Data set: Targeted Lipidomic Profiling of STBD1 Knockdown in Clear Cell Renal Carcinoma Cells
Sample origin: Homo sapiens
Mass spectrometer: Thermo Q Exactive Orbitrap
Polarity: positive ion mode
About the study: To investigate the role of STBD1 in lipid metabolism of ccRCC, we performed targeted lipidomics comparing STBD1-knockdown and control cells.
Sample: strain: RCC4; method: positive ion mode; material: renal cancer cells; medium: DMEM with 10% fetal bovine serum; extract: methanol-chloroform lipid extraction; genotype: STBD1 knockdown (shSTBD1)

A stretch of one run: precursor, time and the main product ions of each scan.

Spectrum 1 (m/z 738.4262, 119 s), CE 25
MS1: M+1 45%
102.1283 / 100

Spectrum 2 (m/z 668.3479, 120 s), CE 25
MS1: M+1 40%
637.3059 / 79
581.3362 / 5
581.2431 / 100
580.9731 / 5
525.1824 / 23
393.0861 / 7

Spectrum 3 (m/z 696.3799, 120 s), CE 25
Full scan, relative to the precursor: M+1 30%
594.5044 / 70
581.2408 / 100
525.1780 / 68
507.0862 / 51
445.9860 / 47
114.0920 / 52
83.9359 / 43
82.9772 / 39

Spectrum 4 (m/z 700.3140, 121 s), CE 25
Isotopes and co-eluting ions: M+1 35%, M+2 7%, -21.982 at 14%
687.0959 / 5
659.2875 / 100
555.0941 / 7
462.3294 / 6
440.9787 / 6
330.1864 / 5
279.7839 / 6
119.8724 / 5
89.9379 / 5

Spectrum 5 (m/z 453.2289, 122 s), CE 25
118.1695 / 6
102.1282 / 100
97.4822 / 17

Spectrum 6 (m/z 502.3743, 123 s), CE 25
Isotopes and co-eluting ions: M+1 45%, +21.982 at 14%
502.3768 / 100
459.2510 / 6
443.2551 / 4
356.1180 / 3
311.7968 / 3
291.3115 / 3
200.2011 / 59
102.0924 / 3
88.1128 / 11

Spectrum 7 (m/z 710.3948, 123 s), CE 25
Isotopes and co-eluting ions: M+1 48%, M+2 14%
693.4592 / 61
580.9865 / 79
580.9064 / 100
294.0153 / 55
184.0736 / 62

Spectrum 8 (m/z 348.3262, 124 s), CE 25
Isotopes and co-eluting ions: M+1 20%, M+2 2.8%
348.3263 / 100
183.7894 / 1
128.9669 / 1
102.9338 / 1
82.9504 / 1

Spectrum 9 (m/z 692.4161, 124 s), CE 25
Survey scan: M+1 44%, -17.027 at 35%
612.6186 / 8
259.1687 / 8
233.8040 / 7
184.0738 / 27
133.0647 / 18
119.0860 / 100
101.8622 / 9

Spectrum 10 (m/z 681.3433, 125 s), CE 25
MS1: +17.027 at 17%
607.6739 / 100
308.1317 / 91
303.3101 / 84
245.9077 / 84

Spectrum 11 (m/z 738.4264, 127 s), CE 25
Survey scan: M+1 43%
102.1283 / 100

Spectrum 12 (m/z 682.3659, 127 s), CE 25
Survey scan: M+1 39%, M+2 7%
637.4084 / 12
637.3096 / 73
581.2422 / 100
525.1767 / 36
494.5507 / 13
240.2715 / 12

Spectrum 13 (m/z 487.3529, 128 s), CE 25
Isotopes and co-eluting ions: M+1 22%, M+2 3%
363.3340 / 28
346.3340 / 100
148.5336 / 15
132.3539 / 13
121.7482 / 11
111.2962 / 11
104.8239 / 11
101.4141 / 14
97.4805 / 31
81.3038 / 11

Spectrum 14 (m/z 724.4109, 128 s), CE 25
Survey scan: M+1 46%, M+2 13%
233.8002 / 6
137.7575 / 4
112.2678 / 5
97.4806 / 9
93.8751 / 5
93.3294 / 5
88.1127 / 100
81.4558 / 5

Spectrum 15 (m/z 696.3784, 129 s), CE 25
554.3113 / 43
461.7187 / 45
451.6321 / 45
198.2796 / 45
97.4847 / 100

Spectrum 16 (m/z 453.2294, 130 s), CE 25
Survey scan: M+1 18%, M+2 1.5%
330.3484 / 4
316.8706 / 6
270.0418 / 4
107.1183 / 4
102.1283 / 100

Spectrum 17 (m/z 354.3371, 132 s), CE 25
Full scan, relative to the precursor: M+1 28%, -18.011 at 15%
354.3361 / 55
336.3262 / 100
330.9200 / 12
180.1818 / 4

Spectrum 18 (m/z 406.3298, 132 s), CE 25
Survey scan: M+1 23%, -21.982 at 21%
406.3285 / 91
393.7496 / 11
360.3240 / 100
342.0223 / 10
99.1218 / 10

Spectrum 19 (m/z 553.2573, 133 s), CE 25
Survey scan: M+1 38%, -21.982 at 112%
553.2568 / 100
155.8385 / 4
155.0687 / 4
151.8785 / 4
148.9691 / 4
104.0513 / 4

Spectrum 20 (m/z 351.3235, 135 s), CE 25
351.3233 / 100
326.7128 / 1
305.2648 / 2
295.2608 / 4
184.0448 / 2
163.9580 / 1
95.9712 / 2
83.0597 / 1

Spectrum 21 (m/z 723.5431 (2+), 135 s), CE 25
1330.3217 / 34
251.5916 / 28
175.1338 / 59
151.2189 / 27
117.0915 / 100
115.0759 / 54
108.0865 / 41
97.4852 / 50
97.4790 / 59
87.0449 / 41

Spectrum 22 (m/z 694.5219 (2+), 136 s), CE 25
1349.0088 / 36
1146.5546 / 36
593.6451 / 30
233.5470 / 36
233.1739 / 49
184.0741 / 37
175.1337 / 64
117.0915 / 100
115.0760 / 61
97.4810 / 87

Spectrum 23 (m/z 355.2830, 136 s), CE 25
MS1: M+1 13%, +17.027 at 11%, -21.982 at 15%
355.2820 / 100
337.3291 / 36
250.1587 / 10
95.0854 / 10

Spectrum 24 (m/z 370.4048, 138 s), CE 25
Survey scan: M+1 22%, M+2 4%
370.4049 / 100
281.9140 / 1
177.2869 / 2
99.9649 / 2
97.4845 / 3
83.3693 / 2

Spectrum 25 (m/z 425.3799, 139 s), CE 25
425.3797 / 100
303.7965 / 3
220.9341 / 3
102.1284 / 4
95.0862 / 3
88.1127 / 9

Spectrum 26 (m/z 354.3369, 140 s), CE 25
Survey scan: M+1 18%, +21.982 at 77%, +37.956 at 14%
354.3356 / 56
336.3267 / 100
330.9195 / 22
121.1004 / 9
111.1175 / 19
109.1020 / 13
97.1019 / 18
95.0327 / 9
83.0865 / 17

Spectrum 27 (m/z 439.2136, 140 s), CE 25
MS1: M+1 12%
408.1386 / 7
102.1282 / 100
88.1128 / 46
78.0234 / 5

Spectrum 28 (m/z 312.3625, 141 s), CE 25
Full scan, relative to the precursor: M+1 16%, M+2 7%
312.3624 / 100
307.7753 / 3
244.8705 / 3
156.0250 / 2

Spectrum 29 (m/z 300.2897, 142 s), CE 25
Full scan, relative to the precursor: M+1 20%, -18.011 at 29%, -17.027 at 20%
300.2898 / 100
273.8294 / 24

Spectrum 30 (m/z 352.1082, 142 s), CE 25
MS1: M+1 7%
335.2949 / 9
104.3479 / 4
102.1282 / 100
97.4842 / 14

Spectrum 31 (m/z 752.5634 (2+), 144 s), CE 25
1002.5878 / 38
318.2877 / 36
233.1742 / 40
175.1333 / 62
123.1283 / 34
117.0917 / 78
115.0758 / 37
108.0863 / 59
97.4849 / 100
97.4781 / 61

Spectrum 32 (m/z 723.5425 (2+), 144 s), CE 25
1074.2537 / 23
838.9848 / 25
233.1760 / 24
175.1332 / 70
175.1180 / 25
137.1068 / 25
117.0915 / 100
115.0756 / 46
97.4811 / 40
87.0446 / 45

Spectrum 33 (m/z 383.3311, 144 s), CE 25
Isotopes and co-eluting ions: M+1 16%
383.3301 / 100
208.5349 / 6
188.7492 / 7
185.7820 / 6
97.4804 / 9

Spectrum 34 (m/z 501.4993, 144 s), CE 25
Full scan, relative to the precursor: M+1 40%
383.6993 / 16
256.2632 / 93
228.2322 / 100
200.2011 / 33
166.1075 / 16

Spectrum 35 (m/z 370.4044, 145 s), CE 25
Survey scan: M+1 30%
370.4048 / 100
222.1821 / 1
102.2125 / 2
97.4817 / 5
93.8162 / 2
75.7894 / 1

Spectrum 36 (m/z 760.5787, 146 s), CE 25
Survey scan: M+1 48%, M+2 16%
464.7023 / 39
460.7852 / 32
384.3943 / 27
343.7908 / 30
249.1735 / 27
247.2234 / 35
184.0740 / 90
133.0861 / 51
89.0603 / 100

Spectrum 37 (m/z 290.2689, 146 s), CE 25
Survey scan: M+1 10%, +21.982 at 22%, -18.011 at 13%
290.2683 / 100
251.9724 / 7
242.2470 / 15
174.9762 / 7
90.9771 / 11
79.9169 / 7
79.0411 / 5

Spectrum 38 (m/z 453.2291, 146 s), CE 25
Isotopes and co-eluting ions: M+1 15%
196.7464 / 4
102.1283 / 100
97.4804 / 6

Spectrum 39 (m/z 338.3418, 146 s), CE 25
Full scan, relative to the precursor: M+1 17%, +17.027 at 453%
338.3412 / 100
321.3173 / 13
303.3047 / 14
149.1327 / 10
111.1175 / 9
109.1017 / 10
97.1018 / 23
95.0863 / 11
88.1127 / 53
83.0863 / 14

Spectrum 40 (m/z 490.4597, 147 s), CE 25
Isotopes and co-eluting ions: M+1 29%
490.4596 / 100
384.1700 / 2
377.3394 / 6
351.3240 / 34
140.1438 / 9

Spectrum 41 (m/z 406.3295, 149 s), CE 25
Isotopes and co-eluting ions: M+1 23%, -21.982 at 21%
406.3286 / 100
360.3242 / 85
345.4063 / 9
339.1583 / 9
337.1888 / 8
267.1618 / 9

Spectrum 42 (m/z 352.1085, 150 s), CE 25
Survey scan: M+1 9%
158.9777 / 9
125.1524 / 10
102.1283 / 100

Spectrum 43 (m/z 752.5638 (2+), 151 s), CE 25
233.1749 / 36
175.1327 / 48
137.1064 / 26
117.0916 / 100
115.0757 / 52
108.0862 / 27
101.0967 / 24
97.4854 / 25
97.4798 / 38
87.0447 / 38

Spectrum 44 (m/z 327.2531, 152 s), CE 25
327.2524 / 100
310.3472 / 95
310.3112 / 48
266.7451 / 45
127.1120 / 56
95.0861 / 76
89.0601 / 50
81.0704 / 47

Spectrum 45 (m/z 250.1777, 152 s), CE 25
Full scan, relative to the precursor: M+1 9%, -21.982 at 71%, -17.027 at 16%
250.1783 / 100
241.9876 / 9

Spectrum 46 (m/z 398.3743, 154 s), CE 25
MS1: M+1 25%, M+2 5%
337.1198 / 67
174.3689 / 70
104.3410 / 69
97.4804 / 100

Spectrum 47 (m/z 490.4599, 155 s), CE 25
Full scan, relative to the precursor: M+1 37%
490.4601 / 100
377.3380 / 9
351.3236 / 33
350.0352 / 5
140.1432 / 8

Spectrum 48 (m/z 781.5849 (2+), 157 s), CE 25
580.7875 / 78
233.1750 / 47
184.0737 / 22
175.1326 / 100
157.1226 / 32
117.0910 / 80
115.0757 / 55
101.0965 / 45
99.0808 / 57
87.0444 / 40

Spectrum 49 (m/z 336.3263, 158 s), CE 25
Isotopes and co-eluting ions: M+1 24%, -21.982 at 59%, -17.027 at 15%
336.3248 / 72
319.3004 / 100
301.2896 / 49
123.1172 / 33
121.1019 / 20
109.1017 / 40
97.1018 / 46
95.0862 / 44
83.0863 / 27
81.0706 / 30

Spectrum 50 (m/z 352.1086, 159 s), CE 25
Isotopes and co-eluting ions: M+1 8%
236.1951 / 12
121.8467 / 11
102.1282 / 100

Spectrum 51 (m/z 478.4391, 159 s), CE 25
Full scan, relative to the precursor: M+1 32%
478.4384 / 100
354.7803 / 3
198.9165 / 4
189.1393 / 5
157.8912 / 4
127.8363 / 4
99.8519 / 4

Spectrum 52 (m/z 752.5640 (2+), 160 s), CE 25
1136.5587 / 22
233.1743 / 36
175.1328 / 77
157.1220 / 20
117.0916 / 100
115.0756 / 49
108.0862 / 39
99.0814 / 22
97.4822 / 30
87.0445 / 31

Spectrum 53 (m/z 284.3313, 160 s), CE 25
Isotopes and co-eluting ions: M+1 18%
284.3308 / 100
198.2212 / 2
164.9314 / 2

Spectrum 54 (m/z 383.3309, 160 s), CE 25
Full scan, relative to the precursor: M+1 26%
383.3310 / 100
357.9891 / 7
314.9734 / 8
314.9364 / 9
185.2286 / 8
132.0898 / 8
81.0703 / 10

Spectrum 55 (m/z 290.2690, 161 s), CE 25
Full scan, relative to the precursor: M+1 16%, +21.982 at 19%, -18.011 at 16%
290.2678 / 100
242.2480 / 14
195.8179 / 6
181.8883 / 7
122.0811 / 9
92.9987 / 6
90.9772 / 9

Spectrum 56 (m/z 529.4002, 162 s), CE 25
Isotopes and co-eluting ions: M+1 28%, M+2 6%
529.4022 / 28
511.3877 / 9
417.8746 / 6
184.0735 / 100
104.1075 / 71

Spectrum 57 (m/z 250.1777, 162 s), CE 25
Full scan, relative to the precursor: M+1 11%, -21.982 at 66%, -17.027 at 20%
250.1780 / 100
241.9860 / 15

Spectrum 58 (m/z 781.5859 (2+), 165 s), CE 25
233.1743 / 30
175.1332 / 42
157.1220 / 32
117.0914 / 100
115.0758 / 34
108.0861 / 29
101.0969 / 16
99.0811 / 25
97.4805 / 16
87.0448 / 29

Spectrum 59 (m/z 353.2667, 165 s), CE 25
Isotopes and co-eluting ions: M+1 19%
353.2672 / 100
311.6674 / 14
307.2214 / 13
242.1789 / 11
213.1129 / 10
159.8495 / 11
132.9393 / 11
103.1316 / 12

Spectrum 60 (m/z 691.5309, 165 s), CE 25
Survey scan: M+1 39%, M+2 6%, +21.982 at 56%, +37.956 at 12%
691.5298 / 100
617.4850 / 2
453.3024 / 3
423.5210 / 1
379.2657 / 2
298.1227 / 1
268.0384 / 1
184.0727 / 2

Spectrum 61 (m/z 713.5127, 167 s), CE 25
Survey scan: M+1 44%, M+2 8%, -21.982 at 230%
713.5116 / 100
611.3658 / 2
470.4323 / 2
435.2902 / 6
301.2126 / 6

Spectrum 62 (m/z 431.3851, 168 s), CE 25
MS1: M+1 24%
431.3892 / 67
266.4137 / 39
229.0069 / 42
97.4794 / 100
86.2187 / 43

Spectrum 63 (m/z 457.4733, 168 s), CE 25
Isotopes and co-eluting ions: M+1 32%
457.4723 / 24
296.7070 / 6
277.8949 / 6
256.2635 / 87
228.2326 / 100
212.2367 / 42
184.1126 / 6
173.0355 / 7
167.9263 / 7
142.8577 / 6

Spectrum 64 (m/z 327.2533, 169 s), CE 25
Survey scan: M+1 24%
327.2515 / 100
310.3502 / 31
251.0415 / 32
133.0867 / 43
127.1116 / 66
109.1014 / 41
99.0520 / 33
89.0600 / 44
83.0861 / 48

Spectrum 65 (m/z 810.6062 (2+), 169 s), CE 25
1496.1367 / 27
1202.0494 / 24
349.2582 / 22
233.1752 / 50
175.1334 / 66
157.1226 / 28
117.0912 / 100
115.0758 / 43
99.0811 / 30
97.4829 / 82

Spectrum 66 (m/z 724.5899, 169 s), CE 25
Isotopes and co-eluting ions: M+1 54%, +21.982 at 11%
724.5894 / 100
245.8792 / 5
137.1329 / 4
106.2277 / 5
97.4815 / 6

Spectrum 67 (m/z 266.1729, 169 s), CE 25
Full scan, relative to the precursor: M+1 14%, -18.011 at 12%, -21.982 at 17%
266.1728 / 100
221.1244 / 4

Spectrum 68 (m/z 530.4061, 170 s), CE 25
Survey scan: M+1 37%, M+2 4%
530.4061 / 100
228.2325 / 49
184.0738 / 8
151.9476 / 3
104.1073 / 8

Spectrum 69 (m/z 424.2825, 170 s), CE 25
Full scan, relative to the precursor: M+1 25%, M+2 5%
237.1503 / 85
234.8282 / 38
108.3386 / 39
97.4858 / 47
97.4803 / 82
96.9932 / 100

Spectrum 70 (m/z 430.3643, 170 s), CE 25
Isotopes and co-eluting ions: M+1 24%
427.3508 / 56
317.9193 / 55
116.2626 / 43
110.5802 / 52
108.2055 / 45
97.4834 / 100
95.1524 / 43

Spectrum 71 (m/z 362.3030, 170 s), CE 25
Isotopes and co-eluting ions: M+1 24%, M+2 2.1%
362.3029 / 100
164.9203 / 3
130.4616 / 2
108.7744 / 2
97.4801 / 2
90.5322 / 2
77.4893 / 2

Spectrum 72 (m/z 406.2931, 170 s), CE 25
406.2915 / 45
360.3234 / 37
266.1727 / 100
248.1624 / 45

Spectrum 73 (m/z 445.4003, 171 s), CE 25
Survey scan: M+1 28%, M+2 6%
347.7731 / 100
321.1928 / 97
234.1765 / 95
185.0231 / 96

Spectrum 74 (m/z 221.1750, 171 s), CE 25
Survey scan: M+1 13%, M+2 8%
221.1712 / 7
203.1795 / 8
178.1202 / 7
164.1051 / 11
108.0424 / 8
94.0270 / 38
93.0704 / 6
90.9773 / 100
81.0193 / 38
79.8929 / 5

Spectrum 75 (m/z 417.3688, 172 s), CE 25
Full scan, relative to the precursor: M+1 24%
259.9208 / 34
183.7921 / 35
168.1045 / 34
120.0893 / 100
119.0859 / 67
102.9101 / 33
96.0134 / 33
95.0864 / 49
81.0706 / 39

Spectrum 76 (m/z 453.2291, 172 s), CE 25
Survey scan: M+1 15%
440.3399 / 7
102.1283 / 100
97.4814 / 10

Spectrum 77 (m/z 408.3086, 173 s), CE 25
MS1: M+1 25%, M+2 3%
266.1726 / 30
250.1778 / 100
248.1621 / 11
221.1752 / 35
206.1519 / 14
178.1199 / 21
164.1044 / 13
150.0891 / 16
94.0271 / 38
81.0192 / 98

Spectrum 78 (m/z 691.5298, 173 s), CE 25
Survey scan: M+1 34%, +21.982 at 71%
691.5308 / 100
637.5439 / 4
485.3386 / 4
453.3023 / 5
350.2885 / 4
163.1704 / 3
124.0693 / 3

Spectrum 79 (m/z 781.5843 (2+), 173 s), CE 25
233.1755 / 32
175.1330 / 52
157.1223 / 21
137.1069 / 14
117.0913 / 100
115.0757 / 51
108.0861 / 29
101.0969 / 17
99.0812 / 24
87.0447 / 34

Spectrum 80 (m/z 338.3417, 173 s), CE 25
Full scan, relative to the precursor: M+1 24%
338.3405 / 100
321.3156 / 21
303.3070 / 26
149.1331 / 19
121.1012 / 26
111.1171 / 24
109.1018 / 20
97.1018 / 19
88.1128 / 39
83.0861 / 35

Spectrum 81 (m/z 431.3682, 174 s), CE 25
415.4720 / 77
240.0254 / 72
209.1783 / 74
193.1591 / 81
191.0246 / 70
158.9644 / 95
93.0706 / 98
83.0860 / 85
81.0706 / 100

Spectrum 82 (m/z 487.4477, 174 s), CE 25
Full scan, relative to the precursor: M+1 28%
149.9707 / 25
144.9496 / 22
116.0872 / 23
102.1284 / 100

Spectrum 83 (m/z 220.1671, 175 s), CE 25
220.1685 / 100
140.1578 / 15
90.9772 / 59

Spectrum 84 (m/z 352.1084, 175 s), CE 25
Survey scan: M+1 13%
150.0202 / 16
142.1591 / 15
115.9675 / 15
102.1282 / 100

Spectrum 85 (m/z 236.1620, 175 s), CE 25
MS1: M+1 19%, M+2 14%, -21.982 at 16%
236.1628 / 100
105.9319 / 7

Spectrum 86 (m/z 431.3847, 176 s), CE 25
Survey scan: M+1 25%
410.8990 / 63
410.7777 / 78
202.2032 / 77
173.1330 / 85
109.1023 / 75
84.0190 / 60
81.0707 / 100

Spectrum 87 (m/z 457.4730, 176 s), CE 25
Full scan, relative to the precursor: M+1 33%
457.4717 / 33
256.2635 / 94
228.2551 / 5
228.2323 / 100
200.2023 / 7

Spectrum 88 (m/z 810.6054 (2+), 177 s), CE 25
233.1750 / 32
175.1328 / 62
157.1228 / 22
117.0914 / 100
115.0757 / 30
108.0861 / 17
101.0966 / 22
99.0808 / 23
97.4806 / 19
87.0447 / 29

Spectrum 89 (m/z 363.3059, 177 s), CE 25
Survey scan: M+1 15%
363.3063 / 100
265.1602 / 10
195.7920 / 9
164.0765 / 10
110.9356 / 10
90.9771 / 13

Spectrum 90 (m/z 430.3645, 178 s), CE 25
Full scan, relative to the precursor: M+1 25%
298.9985 / 90
217.4326 / 88
190.9250 / 100
128.4261 / 75
107.6967 / 77

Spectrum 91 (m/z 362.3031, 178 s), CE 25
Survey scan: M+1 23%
362.3031 / 100
354.8527 / 3
326.8691 / 4
218.2065 / 3
189.8439 / 4
118.8444 / 3
118.8352 / 4
94.9188 / 3

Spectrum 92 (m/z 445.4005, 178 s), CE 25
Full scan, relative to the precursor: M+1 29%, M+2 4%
360.6613 / 100
274.7110 / 77
244.8006 / 89
100.0617 / 78

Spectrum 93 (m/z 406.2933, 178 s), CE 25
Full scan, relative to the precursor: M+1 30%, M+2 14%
406.2915 / 37
360.3239 / 49
266.1728 / 100
248.1625 / 49

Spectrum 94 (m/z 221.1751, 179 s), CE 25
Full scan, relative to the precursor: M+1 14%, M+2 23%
221.1717 / 11
203.1802 / 11
94.0269 / 22
90.9773 / 100
81.0192 / 32

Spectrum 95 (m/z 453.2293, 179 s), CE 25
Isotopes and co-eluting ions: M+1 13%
102.1283 / 100

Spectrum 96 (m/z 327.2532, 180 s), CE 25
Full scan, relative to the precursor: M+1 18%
327.2523 / 100
217.1940 / 37
133.0854 / 42
127.1124 / 64
109.1019 / 54
89.0601 / 59
85.0658 / 35
76.9028 / 33

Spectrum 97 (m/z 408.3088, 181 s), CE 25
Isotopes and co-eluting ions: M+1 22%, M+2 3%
266.1729 / 39
250.1782 / 100
248.1614 / 25
178.1205 / 19
94.0267 / 32
84.9064 / 18
81.0193 / 94
80.9484 / 22

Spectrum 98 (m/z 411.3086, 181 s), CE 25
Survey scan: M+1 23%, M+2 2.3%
411.3084 / 100
344.3115 / 1
229.5728 / 1
184.0794 / 2
151.4722 / 1
144.7013 / 1
97.4832 / 4
75.7207 / 1

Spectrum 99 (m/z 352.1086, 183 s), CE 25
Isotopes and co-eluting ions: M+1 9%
122.6322 / 9
106.1858 / 9
102.1282 / 100
97.4795 / 18
78.5101 / 8

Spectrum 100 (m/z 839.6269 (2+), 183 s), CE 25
1450.1272 / 17
233.1747 / 25
175.1326 / 74
157.1227 / 21
117.0912 / 100
115.0756 / 47
101.0967 / 33
99.0810 / 23
97.4835 / 18
87.0447 / 29
